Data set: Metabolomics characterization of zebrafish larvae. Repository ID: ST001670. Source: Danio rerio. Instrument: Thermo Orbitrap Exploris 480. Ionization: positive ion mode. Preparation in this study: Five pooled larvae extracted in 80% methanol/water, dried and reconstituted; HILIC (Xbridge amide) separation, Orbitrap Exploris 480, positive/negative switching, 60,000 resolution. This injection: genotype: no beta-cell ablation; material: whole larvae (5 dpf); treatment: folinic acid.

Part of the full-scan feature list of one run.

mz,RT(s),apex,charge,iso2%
567.211,422,8.6e4,-,-
261.181,423,6.3e5,-,-
273.121,423,3.8e5,-,-
149.060,423,3.0e5,-,-
216.054,423,2.1e5,-,-
200.077,423,1.6e5,-,-
151.058,423,1.3e5,-,-
346.055,423,1.3e5,-,-
306.049,423,1.1e5,-,-
102.128,423,8.7e4,-,-
337.136,423,8.2e4,-,-
184.045,423,7.8e4,-,-
162.076,424,2.3e5,-,-
287.061,424,1.8e5,-,-
414.139,424,8.4e4,-,-
168.090,424,8.0e4,-,-
268.104,424,7.8e4,-,-
407.118,424,9.4e4,-,-
176.134,424,7.7e4,-,-
82.052,425,3.3e5,-,-
295.129,425,2.8e5,1,-
177.143,425,2.5e5,-,-
153.055,425,2.5e5,-,-
183.077,425,2.2e5,-,-
163.133,425,2.0e5,-,-
435.162,425,9.0e4,-,-
301.046,425,7.2e4,-,-
236.043,426,6.6e5,-,-
296.084,426,4.5e5,-,-
401.102,426,1.6e5,-,-
417.150,426,1.4e5,-,-
91.054,426,1.2e5,-,-
472.337,426,1.1e5,-,-
401.131,426,1.1e5,-,-
198.068,426,1.8e5,-,-
286.107,426,1.4e5,-,-
305.098,426,1.4e5,-,-
839.187,427,4.9e5,-,-
198.072,427,3.9e5,-,-
264.072,427,2.6e5,-,-
361.140,427,2.4e5,-,-
223.108,427,2.1e5,-,-
838.183,427,1.5e5,-,-
385.133,427,1.2e5,-,-
206.081,427,1.2e5,-,-
154.072,427,9.8e4,-,-
192.108,428,4.7e5,-,-
150.112,428,2.4e5,-,-
280.049,428,1.9e5,-,-
200.197,428,1.6e5,-,-
91.054,428,1.4e5,-,-
198.017,428,1.1e5,-,-
199.144,428,1.1e5,-,-
512.308,428,1.1e5,-,-
199.039,428,8.6e4,-,-
120.057,428,7.4e4,-,-
334.140,428,2.1e5,-,-
107.049,428,1.6e5,-,-
193.073,428,1.4e5,-,-
345.043,428,1.1e5,-,-
352.103,428,1.0e5,-,-
95.049,428,8.9e4,-,-
288.075,428,8.2e4,-,-
384.129,429,5.7e5,-,-
682.140,429,4.0e5,-,-
183.061,429,2.4e5,-,-
523.048,429,2.1e5,-,-
398.034,429,2.1e5,-,-
335.092,429,1.6e5,-,-
300.108,429,1.2e5,-,-
259.139,429,1.2e5,-,-
398.019,429,1.0e5,-,-
111.055,429,9.6e4,-,-
89.107,429,8.8e4,-,-
360.213,429,8.6e4,-,-
127.020,429,8.2e4,-,-
413.998,429,7.1e4,-,-
167.076,429,7.0e4,-,-
148.004,430,3.7e5,-,-
281.113,430,3.0e5,-,-
158.154,430,2.9e5,-,-
387.036,430,2.7e5,-,-
773.077,430,2.0e5,-,-
253.033,430,1.9e5,-,-
807.155,430,1.6e5,-,-
501.066,430,1.4e5,-,-
127.021,430,1.4e5,-,-
230.044,430,1.3e5,-,-
277.103,430,1.2e5,-,-
175.119,430,1.1e5,-,-
185.059,430,8.5e4,-,-
782.568,430,7.6e4,-,-
239.106,430,5.3e5,-,-
116.070,430,5.1e5,-,-
795.170,430,4.2e5,-,-
376.051,430,1.5e5,-,-
163.978,430,1.3e5,-,-
562.251,430,1.1e5,-,-
316.187,430,1.0e5,-,-
95.115,430,8.9e4,-,-
